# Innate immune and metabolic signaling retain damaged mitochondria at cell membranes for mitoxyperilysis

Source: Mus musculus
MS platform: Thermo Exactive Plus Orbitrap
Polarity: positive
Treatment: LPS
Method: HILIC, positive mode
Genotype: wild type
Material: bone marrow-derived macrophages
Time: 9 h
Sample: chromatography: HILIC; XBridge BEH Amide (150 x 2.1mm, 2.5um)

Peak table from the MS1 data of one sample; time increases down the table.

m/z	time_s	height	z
266.258	82	8.9e5	-
292.274	82	8.8e5	1
277.238	82	8.5e5	-
129.138	82	8.4e5	-
224.212	82	7.7e5	-
249.232	82	7.6e5	-
180.174	82	7.5e5	-
183.185	82	7.4e5	-
184.206	82	7.3e5	-
114.128	82	6.6e5	-
199.217	82	6.6e5	-
200.201	82	6.2e5	-
222.204	82	5.8e5	-
250.227	82	5.2e5	-
307.285	82	4.4e5	-
333.300	82	4.4e5	-
282.253	82	3.9e5	-
265.227	82	3.5e5	-
359.316	82	3.4e5	-
294.289	82	3.1e5	-
265.238	82	3.0e5	-
267.242	82	2.9e5	-
335.316	82	2.8e5	-
331.284	82	2.7e5	-
232.180	82	2.7e5	-
275.247	82	2.7e5	-
241.227	82	2.6e5	-
205.170	82	2.5e5	-
181.153	82	2.5e5	-
214.227	82	2.5e5	-
104.107	82	2.4e5	-
361.331	82	2.3e5	-
252.243	82	2.3e5	-
255.225	82	2.3e5	-
158.137	84	6.0e5	-
312.289	91	9.4e5	-
245.189	91	2.6e5	-
99.079	93	9.0e5	-
124.123	93	4.7e5	-
97.063	93	3.8e5	-
82.042	93	2.7e5	-
153.077	98	2.8e5	-
169.084	98	2.8e5	-
87.055	98	2.4e5	-
101.060	98	2.3e5	-
101.071	100	2.8e6	1
108.073	100	4.7e5	-
184.133	100	2.5e5	-
142.061	100	2.5e5	-
222.160	102	2.5e5	-
141.102	104	3.6e5	-
74.079	107	5.8e5	-
177.109	109	2.8e5	-
96.055	111	4.0e5	-
124.124	111	2.6e5	-
112.050	113	2.4e6	-
107.060	113	1.7e6	-
90.063	113	2.7e5	-
179.092	116	3.5e6	-
272.266	116	3.4e6	1
176.105	116	3.3e6	-
161.082	116	2.3e6	-
125.084	116	2.2e6	-
135.079	116	2.2e6	1
98.047	116	1.6e6	-
202.108	116	1.6e6	-
94.052	116	1.5e6	-
298.281	116	1.1e6	-
112.063	116	9.7e5	-
100.039	116	8.1e5	-
137.082	116	6.6e5	-
166.108	116	4.9e5	-
126.093	116	4.4e5	-
134.071	116	4.3e5	-
111.079	116	3.3e5	-
152.045	116	2.7e5	-
243.135	116	2.5e5	-
237.221	116	2.3e5	-
282.180	116	2.3e5	-
125.082	118	2.5e6	-
295.262	118	3.8e5	-
299.293	118	3.4e5	-
74.079	122	5.9e5	-
147.138	129	2.8e5	-
201.159	131	2.7e5	-
199.144	131	2.2e5	-
140.623	134	2.4e5	-
112.050	138	2.1e6	-
74.090	138	2.5e5	-
107.060	140	2.6e6	-
98.047	140	2.0e6	-
176.105	140	1.9e6	-
136.087	140	1.9e6	-
165.077	140	1.6e6	-
124.076	140	1.5e6	-
124.050	140	1.3e6	-
120.056	140	1.1e6	-
156.077	140	1.1e6	-
166.097	140	9.4e5	-
94.052	140	8.7e5	-
166.109	140	5.9e5	-
96.055	140	4.9e5	-
126.093	140	4.9e5	-
162.090	140	4.7e5	-
108.068	140	4.5e5	-
190.108	140	3.7e5	-
165.113	140	3.6e5	-
282.180	140	3.3e5	-
169.084	140	2.8e5	-
148.087	140	2.7e5	-
199.169	140	2.3e5	-
111.117	140	2.2e5	-
74.080	143	7.0e5	-
140.131	145	3.7e5	-
74.103	145	3.2e5	-
177.138	145	2.6e5	-
76.039	147	8.4e5	-
110.071	147	7.4e5	-
115.050	147	6.4e5	-
119.081	147	5.4e5	-
111.104	147	2.3e5	-
74.079	152	6.8e5	-
160.133	158	5.1e5	-
123.100	158	2.4e5	-
174.672	158	2.3e5	-
74.080	163	6.0e5	-
129.102	163	2.7e5	-
103.086	165	4.1e5	-
145.633	165	3.4e5	-
241.227	167	2.4e5	-
101.034	170	2.1e6	-
72.044	170	4.3e5	-
135.079	176	2.8e6	-
150.085	176	5.2e5	-
219.047	176	2.3e5	-
197.165	179	2.9e5	-
74.089	181	2.7e5	-
74.104	183	2.7e5	-
251.070	188	1.9e6	1
94.052	188	1.5e6	-
424.211	188	9.2e5	1
147.080	188	9.1e5	-
397.138	188	8.1e5	-
112.063	188	7.5e5	-
331.093	188	7.1e5	-
367.164	188	7.0e5	-
100.039	188	6.1e5	-
140.058	188	3.6e5	-
358.127	188	3.1e5	-
74.089	188	3.0e5	-
111.079	188	2.5e5	-
74.080	190	7.2e5	-
421.211	190	6.7e5	1
425.170	190	3.9e5	-
449.242	190	3.2e5	-
386.159	190	2.4e5	-
396.179	190	2.3e5	-
124.123	194	3.5e5	-
74.113	196	6.4e5	-
158.641	196	2.6e5	-
245.201	196	2.3e5	-
176.105	199	3.3e6	1
134.071	199	4.1e5	-
237.221	199	2.5e5	-
329.158	199	2.5e5	-
243.135	199	2.3e5	-
125.082	201	1.8e6	-
265.252	201	5.1e5	-
86.084	205	3.9e5	-
109.076	205	3.6e5	-
712.232	210	1.0e6	1
355.068	210	3.6e5	-
166.146	210	3.0e5	-
210.168	210	2.3e5	-
564.195	212	1.8e6	1
778.550	212	1.7e6	1
775.550	212	1.3e6	1
647.457	212	9.0e5	1
803.582	212	5.7e5	-
721.504	212	3.8e5	-
872.639	212	3.4e5	-
764.571	212	3.1e5	-
281.050	214	3.4e5	-
84.064	214	3.1e5	-
223.063	217	2.6e5	-
616.047	219	5.7e5	3
371.100	219	3.4e5	-
163.112	221	1.3e6	-
521.991	221	7.7e5	-
782.480	221	4.2e5	-
149.023	224	9.4e5	-
499.305	224	6.0e5	-
427.263	224	5.4e5	3
74.090	224	2.7e5	-
94.065	224	2.6e5	-
713.419	226	2.5e6	1
338.216	226	2.2e6	-
368.388	226	2.1e6	-
113.060	226	1.2e6	-
340.356	226	8.6e5	-
227.200	226	6.0e5	-
332.870	226	4.4e5	3
429.235	226	3.7e5	-
74.103	226	2.9e5	-
205.153	226	2.6e5	-
749.395	226	2.6e5	-
195.101	228	2.2e6	-
280.175	228	1.3e6	-
352.232	228	1.1e6	-
167.070	228	9.1e5	-
235.132	228	9.0e5	-
149.060	228	5.7e5	-
237.184	228	3.5e5	-
272.185	228	3.2e5	-
308.206	230	2.9e6	-
354.372	230	2.7e6	-
336.237	230	1.7e6	-
382.403	230	1.2e6	-
179.106	230	1.2e6	-
284.294	230	1.0e6	-
195.138	230	9.9e5	-
358.221	230	6.1e5	-
213.148	230	5.1e5	-
123.116	230	4.6e5	-
199.169	230	2.3e5	-
278.195	233	3.2e6	-
294.190	233	1.9e6	-
250.164	233	1.5e6	-
322.221	233	1.5e6	-
221.117	233	6.2e5	-
322.185	233	4.5e5	-
284.185	233	3.9e5	-
236.149	235	1.0e6	-
498.803	235	1.0e6	-
151.097	235	7.1e5	-
149.132	235	3.8e5	-
203.143	235	3.3e5	-
333.300	235	3.1e5	-
267.231	235	2.4e5	-
264.180	237	1.4e6	-
308.242	237	7.6e5	-
123.117	237	5.8e5	-
169.122	237	5.1e5	-
97.064	237	3.9e5	-
279.122	237	3.9e5	-
239.200	237	3.4e5	-
86.060	237	2.9e5	-
251.127	239	2.6e6	-
133.065	239	2.4e6	-
158.154	239	1.8e6	-
292.211	239	1.4e6	-
247.153	239	1.2e6	-
408.367	239	6.6e5	-
458.253	239	6.0e5	-
430.221	239	5.9e5	-
167.143	239	4.2e5	-
253.179	239	3.6e5	-
225.184	239	3.4e5	-
368.263	242	1.8e6	-
192.138	242	8.5e5	-
413.195	242	5.4e5	-
151.075	242	4.1e5	-
113.096	242	3.6e5	-
90.063	242	2.8e5	-
438.378	244	1.1e6	-
211.132	244	1.1e6	-
113.060	244	8.4e5	-
225.148	244	7.2e5	-
452.393	244	7.2e5	-
354.248	244	7.1e5	-
312.289	244	5.8e5	-
382.279	244	4.7e5	-
366.284	244	4.5e5	-
332.242	244	3.6e5	-
163.148	244	2.5e5	-
84.056	246	3.4e6	-
172.169	246	1.6e6	-
521.656	246	1.2e6	3
462.288	246	5.6e5	-
462.539	246	5.4e5	-
143.107	246	5.1e5	-
151.112	246	3.4e5	-
151.148	246	2.4e5	-
238.164	248	1.9e6	-
252.180	248	1.7e6	-
781.978	248	1.4e6	2
117.091	248	1.4e6	-
616.047	248	1.1e6	3
257.135	248	1.0e6	-
640.391	248	8.8e5	2
203.127	248	8.3e5	-
243.120	248	8.1e5	-
175.133	248	5.9e5	-
710.440	248	5.7e5	3
96.068	248	3.1e5	-
229.143	248	2.7e5	-
237.148	251	3.0e6	-
219.137	251	7.5e5	-
183.138	251	4.1e5	-
340.232	251	4.1e5	-
533.334	251	3.9e5	-
518.454	251	3.1e5	-
209.153	251	2.8e5	-
129.091	251	2.5e5	-
288.216	251	2.3e5	-
176.105	253	3.0e6	-
265.164	253	2.7e6	1
74.060	253	2.2e6	-
296.206	253	2.0e6	-
135.079	253	2.0e6	-
460.253	253	1.5e6	1
282.190	253	1.0e6	-
352.268	253	9.8e5	-
127.075	253	9.1e5	-
265.200	253	7.3e5	-
318.226	253	6.5e5	-
170.117	253	6.0e5	-
496.420	253	5.3e5	-
310.258	253	4.9e5	-
207.138	253	4.5e5	-
197.153	253	3.2e5	-
220.146	255	3.3e6	-
123.117	255	8.1e5	-
222.143	255	7.6e5	-
73.065	255	3.4e5	-
177.127	255	3.4e5	-
140.058	255	3.3e5	-
141.127	255	3.0e5	-
255.158	255	2.9e5	-
193.122	255	2.8e5	-
165.127	255	2.8e5	-
85.065	255	2.7e5	-
157.975	255	2.6e5	-
142.097	255	2.2e5	-
229.154	257	1.8e6	-
224.149	257	1.2e6	-
295.189	257	4.9e5	-
73.028	257	3.9e5	-
153.091	257	3.6e5	-
269.174	257	2.9e5	-
269.138	257	2.6e5	-
166.146	257	2.6e5	-
112.112	260	1.4e6	-
231.159	260	1.3e6	-
149.060	260	5.7e5	-
103.075	260	5.4e5	-
184.133	260	3.5e5	-
171.101	260	2.7e5	-
127.112	262	1.6e6	-
185.115	262	1.5e6	-
119.085	262	1.2e6	-
302.195	262	9.1e5	-
526.431	262	8.2e5	-
99.044	262	7.9e5	-
145.122	262	7.7e5	-
330.226	262	5.5e5	-
320.206	262	5.1e5	-
239.164	262	4.9e5	-
157.086	262	4.3e5	-
233.117	262	4.2e5	-
139.075	262	3.5e5	-
179.143	262	3.0e5	-
333.300	262	2.4e5	-
97.065	264	1.9e6	-
199.133	264	1.5e6	-
121.101	264	1.3e6	-
164.107	264	1.2e6	-
181.122	264	1.0e6	-
139.112	264	8.4e5	-
512.415	264	7.0e5	-
137.096	264	7.0e5	-
251.148	264	6.4e5	-
125.096	264	6.1e5	-
320.242	264	4.8e5	-
111.117	264	4.6e5	-
111.080	264	4.5e5	-
221.153	264	4.2e5	-
223.169	264	4.2e5	-
69.070	264	3.6e5	-
392.263	264	2.9e5	-
197.117	264	2.8e5	-
133.101	264	2.7e5	-
161.132	264	2.3e5	-
76.103	264	2.3e5	-
404.299	264	2.3e5	-
208.154	266	3.1e6	-
213.109	266	2.1e6	-
158.096	266	1.8e6	-
298.200	266	1.7e6	-
215.127	266	1.6e6	-
117.091	266	1.4e6	-
207.159	266	1.1e6	-
173.117	266	1.0e6	-
348.237	266	9.6e5	-
376.268	266	8.2e5	-
278.195	266	8.1e5	-
133.086	266	6.8e5	-
167.106	266	5.5e5	-
252.216	266	5.4e5	-
196.169	266	5.3e5	-
